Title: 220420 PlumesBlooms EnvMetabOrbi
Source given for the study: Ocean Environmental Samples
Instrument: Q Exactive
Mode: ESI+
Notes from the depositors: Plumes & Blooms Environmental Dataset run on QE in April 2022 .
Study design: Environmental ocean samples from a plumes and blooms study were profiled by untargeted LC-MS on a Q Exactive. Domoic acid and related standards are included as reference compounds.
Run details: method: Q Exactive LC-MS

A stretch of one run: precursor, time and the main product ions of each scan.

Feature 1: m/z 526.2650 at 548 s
93.070 50
119.086 53
135.081 46
167.071 53
181.086 51
269.118 51
283.133 50
297.149 53
325.143 73
339.160 73
353.176 50
357.170 61
367.154 64
371.146 61
371.189 53
381.169 51
385.167 59
399.183 94
403.177 50
417.143 58
417.199 73
427.175 69
431.216 62
445.193 76
459.202 89
477.169 61
477.225 100
491.235 49

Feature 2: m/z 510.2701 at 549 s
104.107 68
119.086 47
173.096 48
281.117 46
295.133 59
309.148 45
313.144 49
323.128 57
323.165 51
341.138 53
351.159 48
355.154 64
365.176 47
369.132 50
369.171 46
373.165 45
383.145 67
383.191 58
401.155 72
411.185 59
415.168 53
429.144 55
433.181 62
443.164 46
443.218 70
461.171 100
461.225 55
475.197 45

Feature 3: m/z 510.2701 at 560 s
104.107 89
109.065 47
173.096 46
267.138 47
281.119 45
295.133 50
309.148 45
313.143 48
323.164 55
327.160 48
341.138 52
341.176 48
351.159 53
355.154 53
369.138 51
369.171 61
373.164 48
383.144 50
383.190 64
401.154 85
411.184 57
415.168 52
429.152 56
429.201 48
433.178 61
443.211 64
461.169 100
461.224 65

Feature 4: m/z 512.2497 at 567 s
133.101 31
167.071 31
241.124 36
245.117 30
269.118 32
283.133 45
293.117 30
297.149 39
311.128 46
325.144 53
329.139 32
339.123 32
339.159 36
343.155 48
353.138 41
357.170 47
371.149 53
375.182 38
385.162 48
399.138 34
403.175 73
413.149 33
417.187 36
431.163 62
435.202 45
445.173 33
445.226 31
463.193 100

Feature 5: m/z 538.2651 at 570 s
93.070 37
107.086 47
109.065 41
119.086 38
133.101 40
161.096 38
173.097 36
189.091 35
215.107 37
229.123 38
231.101 39
295.133 40
309.149 38
323.164 39
327.160 36
351.159 54
369.170 39
383.186 43
397.164 40
411.177 63
429.193 50
443.204 42
457.184 56
461.217 52
471.195 61
489.213 100
503.224 39
521.239 40

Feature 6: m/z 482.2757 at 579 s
107.086 41
119.086 36
281.154 43
285.149 44
295.133 49
295.169 38
299.128 39
313.143 49
327.159 53
327.196 37
341.138 47
341.175 50
345.170 43
355.153 62
355.191 59
373.164 71
373.202 47
383.189 40
387.179 48
387.218 46
401.152 63
401.198 40
405.189 64
415.173 40
415.212 46
433.176 100
433.227 60
465.204 37

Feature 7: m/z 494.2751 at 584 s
95.086 43
107.086 46
119.086 46
121.101 41
135.080 40
184.073 72
241.124 38
283.134 38
293.155 44
297.149 40
325.148 46
325.181 41
339.197 44
353.176 48
357.166 40
367.192 68
385.161 58
385.206 58
395.186 37
399.172 39
399.224 61
413.203 47
417.185 63
427.215 71
445.169 58
445.224 100
459.244 45
462.301 38
